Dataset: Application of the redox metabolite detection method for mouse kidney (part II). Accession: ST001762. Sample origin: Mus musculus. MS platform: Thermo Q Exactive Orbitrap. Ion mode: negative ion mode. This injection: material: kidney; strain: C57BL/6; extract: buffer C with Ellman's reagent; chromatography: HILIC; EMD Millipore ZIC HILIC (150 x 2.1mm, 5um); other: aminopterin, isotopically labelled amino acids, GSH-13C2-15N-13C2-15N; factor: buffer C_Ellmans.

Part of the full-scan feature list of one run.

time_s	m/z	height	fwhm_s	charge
1206	424.829	2.5e5	6	1
1206	371.847	1.6e5	6	1
1206	766.687	1.2e5	6	-
1206	391.843	9.5e4	6	1
1206	994.593	7.4e4	6	-
1207	432.816	6.4e5	9	1
1207	594.748	1.2e5	7	-
1208	94.993	7.8e5	24	-
1208	554.755	1.8e5	8	-
1208	440.803	1.5e5	5	1
1208	660.720	1.5e5	7	1
1208	379.834	1.2e5	3	1
1208	328.850	1.1e5	9	-
1208	782.660	1.1e5	6	-
1208	888.625	9.4e4	6	-
1209	366.844	5.5e5	10	1
1209	326.852	7.3e5	10	-
1209	156.952	5.8e5	27	-
1209	182.931	5.5e5	25	-
1209	448.790	4.5e5	9	1
1209	488.782	2.1e5	9	-
1209	676.696	1.3e5	7	1
1209	222.924	1.2e5	18	-
1209	692.670	1.0e5	6	-
1209	798.634	7.6e4	6	-
1209	572.726	7.4e4	4	-
1210	382.818	4.6e5	10	1
1211	200.942	3.5e5	25	-
1211	570.729	2.0e5	7	-
1211	140.940	1.6e5	24	-
1211	206.911	1.6e5	18	-
1211	344.824	1.3e5	15	-
1211	610.724	9.2e4	8	-
1211	282.903	8.5e4	11	-
1211	548.746	7.3e4	9	-
1211	506.754	6.9e4	6	-
1212	504.756	1.8e5	9	-
1212	342.826	6.1e5	16	-
1212	586.703	1.4e5	10	-
1212	216.931	9.6e4	18	-
1213	564.722	8.0e4	11	-
1214	464.764	4.0e5	12	1
1215	398.792	3.7e5	18	1
1215	602.677	1.6e5	9	-
1215	520.730	1.5e5	12	-
1215	708.644	9.0e4	9	-
1215	846.557	6.6e4	9	-
1216	580.696	1.2e5	18	-
1217	91.022	6.9e5	15	-
1217	582.694	8.4e4	7	-
1217	238.889	7.0e4	18	-
1218	480.738	2.9e5	21	1
1218	118.958	7.9e5	13	-
1218	536.704	1.2e5	18	-
1218	400.790	1.1e5	19	-
1218	420.800	1.0e5	43	-
1218	604.675	6.7e4	13	1
1222	498.710	1.5e5	38	-
1223	116.955	8.5e4	4	-
1224	618.653	1.3e5	34	-
1224	237.865	8.8e4	27	-
1224	878.505	6.6e4	15	-
1226	414.766	3.9e5	40	-
1226	139.976	7.9e4	30	-
1226	856.521	6.7e4	10	-
1227	416.764	1.5e5	41	-
1227	554.677	7.0e4	30	-
1229	162.948	3.9e5	40	-
1229	216.916	3.5e5	36	-
1229	260.906	1.9e5	34	-
1229	134.970	9.2e4	39	-
1230	294.826	2.5e5	32	-
1230	200.903	2.1e5	31	-
1230	438.772	1.1e5	31	-
1231	238.859	6.6e5	34	-
1232	254.871	1.2e5	24	-
1232	162.954	8.4e4	37	-
1233	91.022	7.3e5	15	-
1233	374.774	6.1e5	31	1
1233	338.816	2.0e5	27	-
1233	772.540	8.6e4	15	-
1235	436.774	3.0e5	30	1
1235	512.685	2.6e5	27	-
1235	634.626	1.4e5	30	-
1235	552.677	1.1e5	31	-
1235	218.914	7.1e4	31	-
1236	514.684	1.5e5	24	-
1236	432.738	1.5e5	26	-
1236	116.956	1.0e5	7	-
1236	95.986	7.3e4	34	-
1236	774.538	7.0e4	15	-
1236	652.598	6.6e4	15	-
1237	376.772	2.3e5	30	-
1238	292.828	8.8e5	33	-
1238	74.968	2.9e5	40	-
1238	474.731	1.6e5	28	-
1238	298.862	1.5e5	29	-
1238	106.041	1.4e5	6	-
1238	161.953	1.3e5	40	-
1238	109.041	1.3e5	6	-
